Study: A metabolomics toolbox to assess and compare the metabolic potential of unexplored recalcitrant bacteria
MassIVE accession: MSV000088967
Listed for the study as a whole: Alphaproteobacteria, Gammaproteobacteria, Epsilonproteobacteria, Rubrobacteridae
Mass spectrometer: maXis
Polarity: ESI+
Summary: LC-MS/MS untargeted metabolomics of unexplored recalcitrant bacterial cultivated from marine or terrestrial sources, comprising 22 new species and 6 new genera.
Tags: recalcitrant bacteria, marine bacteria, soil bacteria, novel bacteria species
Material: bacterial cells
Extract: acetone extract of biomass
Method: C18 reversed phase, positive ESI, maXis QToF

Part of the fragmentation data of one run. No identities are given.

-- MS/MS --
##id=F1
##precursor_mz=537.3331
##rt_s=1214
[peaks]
87.044(1)
309.280(5)
310.283(1)
535.336(1)
537.333(100)

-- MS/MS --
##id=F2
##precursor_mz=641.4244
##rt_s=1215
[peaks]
215.128(1)
309.280(2)
639.408(1)
641.424(100)

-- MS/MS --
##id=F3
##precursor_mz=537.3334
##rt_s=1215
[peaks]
87.044(2)
309.280(4)
310.284(1)
535.337(3)
537.333(100)

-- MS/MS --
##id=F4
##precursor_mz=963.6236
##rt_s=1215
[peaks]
309.280(1)
681.369(1)
753.388(1)
961.641(1)
963.624(100)

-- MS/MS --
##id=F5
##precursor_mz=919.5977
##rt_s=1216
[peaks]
309.281(1)
637.341(1)
917.614(1)
919.597(100)

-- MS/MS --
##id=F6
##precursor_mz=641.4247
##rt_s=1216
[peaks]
309.279(1)
639.406(1)
641.424(100)

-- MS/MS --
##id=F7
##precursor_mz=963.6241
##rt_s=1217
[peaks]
681.368(1)
753.385(1)
960.631(2)
961.639(6)
963.622(100)

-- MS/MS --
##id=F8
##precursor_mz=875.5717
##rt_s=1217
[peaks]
593.317(1)
873.588(1)
875.571(100)

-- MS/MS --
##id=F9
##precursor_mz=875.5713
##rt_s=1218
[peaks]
593.313(1)
873.590(2)
875.572(100)

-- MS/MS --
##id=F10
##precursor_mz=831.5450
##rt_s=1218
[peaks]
549.289(1)
604.541(1)
829.563(1)
831.546(100)

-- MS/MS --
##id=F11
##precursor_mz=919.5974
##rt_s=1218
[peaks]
637.342(1)
709.360(1)
916.607(2)
917.615(14)
919.598(100)

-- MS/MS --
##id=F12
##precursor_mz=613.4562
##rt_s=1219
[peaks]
151.085(1)
321.216(25)
322.219(3)
415.330(1)
582.367(1)
611.388(2)
611.887(2)
613.455(100)

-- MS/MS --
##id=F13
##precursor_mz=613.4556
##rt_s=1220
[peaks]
123.090(1)
151.085(1)
321.216(26)
322.219(4)
415.330(1)
611.386(1)
611.890(1)
613.456(100)

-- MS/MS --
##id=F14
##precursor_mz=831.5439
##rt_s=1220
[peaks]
604.539(1)
829.565(4)
831.545(100)

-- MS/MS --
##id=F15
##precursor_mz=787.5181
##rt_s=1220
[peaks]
785.539(1)
787.518(100)

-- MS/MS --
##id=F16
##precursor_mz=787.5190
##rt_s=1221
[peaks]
785.539(2)
787.519(100)

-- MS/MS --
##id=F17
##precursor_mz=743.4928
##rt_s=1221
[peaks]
577.519(1)
743.492(100)

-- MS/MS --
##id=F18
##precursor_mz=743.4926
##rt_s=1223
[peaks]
164.009(1)
741.510(2)
743.491(100)

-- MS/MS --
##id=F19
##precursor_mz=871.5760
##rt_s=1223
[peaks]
309.280(2)
869.565(3)
871.577(100)

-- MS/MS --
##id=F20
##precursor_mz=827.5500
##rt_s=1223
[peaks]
226.086(2)
309.280(2)
603.535(3)
825.533(4)
827.550(100)

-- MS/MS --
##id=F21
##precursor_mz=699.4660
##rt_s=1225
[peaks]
420.216(12)
699.466(100)

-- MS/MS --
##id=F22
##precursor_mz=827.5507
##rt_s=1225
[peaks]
603.536(6)
825.532(6)
827.548(100)

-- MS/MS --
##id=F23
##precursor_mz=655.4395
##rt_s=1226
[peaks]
138.022(19)
156.033(49)
376.253(32)
394.263(15)
398.233(4)
420.278(8)
653.413(13)
653.917(12)
655.439(100)

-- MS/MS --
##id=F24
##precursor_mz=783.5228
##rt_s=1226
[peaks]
124.087(7)
781.509(6)
783.524(100)

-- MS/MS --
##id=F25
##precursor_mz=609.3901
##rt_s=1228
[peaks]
608.383(15)
608.886(10)
609.341(4)
609.390(100)

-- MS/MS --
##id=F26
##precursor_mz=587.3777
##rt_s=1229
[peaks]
309.280(2)
587.378(100)

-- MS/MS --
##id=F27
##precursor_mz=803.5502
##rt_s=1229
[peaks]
745.643(2)
801.538(2)
801.593(2)
803.549(100)

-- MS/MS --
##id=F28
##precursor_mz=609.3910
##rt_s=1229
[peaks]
309.281(3)
609.391(100)

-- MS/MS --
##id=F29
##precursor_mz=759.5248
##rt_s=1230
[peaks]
702.471(3)
759.525(100)

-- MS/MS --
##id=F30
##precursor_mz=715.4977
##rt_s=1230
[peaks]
577.520(11)
578.524(4)
715.498(100)

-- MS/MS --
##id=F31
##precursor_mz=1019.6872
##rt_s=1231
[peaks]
1017.673(7)
1019.687(100)

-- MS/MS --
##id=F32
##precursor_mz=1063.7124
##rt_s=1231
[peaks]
1061.696(18)
1063.712(100)

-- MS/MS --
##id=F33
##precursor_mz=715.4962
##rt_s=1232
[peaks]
577.519(14)
578.522(2)
715.496(100)

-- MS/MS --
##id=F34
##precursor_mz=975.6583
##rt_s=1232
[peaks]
226.953(2)
420.216(4)
702.471(6)
703.477(3)
973.645(8)
975.660(100)

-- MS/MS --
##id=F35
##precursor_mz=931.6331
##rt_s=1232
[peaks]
929.619(5)
931.632(100)

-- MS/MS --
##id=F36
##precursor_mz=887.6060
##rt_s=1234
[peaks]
885.590(6)
887.606(100)

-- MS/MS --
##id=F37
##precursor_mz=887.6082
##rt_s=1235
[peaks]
885.591(12)
887.608(100)

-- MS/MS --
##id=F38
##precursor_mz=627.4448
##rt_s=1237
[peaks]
626.401(6)
627.444(100)

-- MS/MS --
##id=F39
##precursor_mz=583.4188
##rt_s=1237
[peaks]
582.368(4)
582.872(2)
583.418(100)

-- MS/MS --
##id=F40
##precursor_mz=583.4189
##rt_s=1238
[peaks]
582.367(3)
583.374(2)
583.418(100)

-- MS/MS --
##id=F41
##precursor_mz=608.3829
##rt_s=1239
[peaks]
607.375(3)
607.469(6)
607.877(3)
608.382(100)
608.471(4)

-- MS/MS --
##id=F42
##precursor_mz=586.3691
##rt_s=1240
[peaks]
584.421(11)
586.369(100)

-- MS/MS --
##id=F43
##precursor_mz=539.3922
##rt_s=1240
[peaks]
538.342(8)
538.843(4)
539.392(100)

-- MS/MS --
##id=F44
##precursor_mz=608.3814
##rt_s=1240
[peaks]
607.380(4)
607.469(12)
608.382(100)
608.475(4)

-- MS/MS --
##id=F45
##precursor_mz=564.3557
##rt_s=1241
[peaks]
84.080(6)
226.952(3)
348.326(3)
564.356(100)

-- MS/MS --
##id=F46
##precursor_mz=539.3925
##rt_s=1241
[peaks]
538.340(5)
538.839(3)
539.393(100)

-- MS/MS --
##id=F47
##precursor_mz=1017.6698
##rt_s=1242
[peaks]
1017.670(100)

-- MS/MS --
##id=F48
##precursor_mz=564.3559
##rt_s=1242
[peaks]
84.081(40)
226.950(6)
299.234(5)
348.327(19)
545.467(6)
564.357(100)

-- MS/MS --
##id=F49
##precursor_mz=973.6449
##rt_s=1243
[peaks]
420.215(4)
702.470(9)
703.473(4)
973.643(100)

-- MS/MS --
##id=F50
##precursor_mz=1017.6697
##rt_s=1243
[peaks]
1017.668(100)

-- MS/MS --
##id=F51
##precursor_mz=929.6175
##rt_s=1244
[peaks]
929.617(100)

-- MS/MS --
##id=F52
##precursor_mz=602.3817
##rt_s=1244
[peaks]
199.134(2)
602.381(100)

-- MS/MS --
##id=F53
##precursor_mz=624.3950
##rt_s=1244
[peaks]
199.133(2)
283.263(2)
622.389(2)
624.395(100)

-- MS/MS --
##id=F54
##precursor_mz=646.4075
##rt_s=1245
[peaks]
199.133(4)
580.865(2)
643.905(2)
646.408(100)

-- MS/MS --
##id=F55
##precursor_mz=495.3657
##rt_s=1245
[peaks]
226.951(5)
495.366(100)

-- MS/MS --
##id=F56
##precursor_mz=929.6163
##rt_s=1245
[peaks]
929.616(100)

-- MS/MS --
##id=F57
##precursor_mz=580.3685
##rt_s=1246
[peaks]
199.134(3)
283.264(2)
299.234(1)
580.369(100)

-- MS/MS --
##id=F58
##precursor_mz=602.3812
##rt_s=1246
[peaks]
199.133(2)
283.263(2)
602.382(100)

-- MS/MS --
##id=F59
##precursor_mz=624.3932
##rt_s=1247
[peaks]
199.133(2)
283.263(2)
624.395(100)

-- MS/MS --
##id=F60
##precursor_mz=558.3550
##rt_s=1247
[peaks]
199.133(1)
283.262(1)
558.356(100)

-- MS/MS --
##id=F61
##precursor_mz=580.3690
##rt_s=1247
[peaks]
199.133(2)
283.263(2)
580.369(100)

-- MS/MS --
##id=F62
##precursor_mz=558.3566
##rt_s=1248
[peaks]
557.845(3)
558.355(100)

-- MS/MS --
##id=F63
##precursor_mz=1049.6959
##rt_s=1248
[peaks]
877.591(2)
1049.694(100)
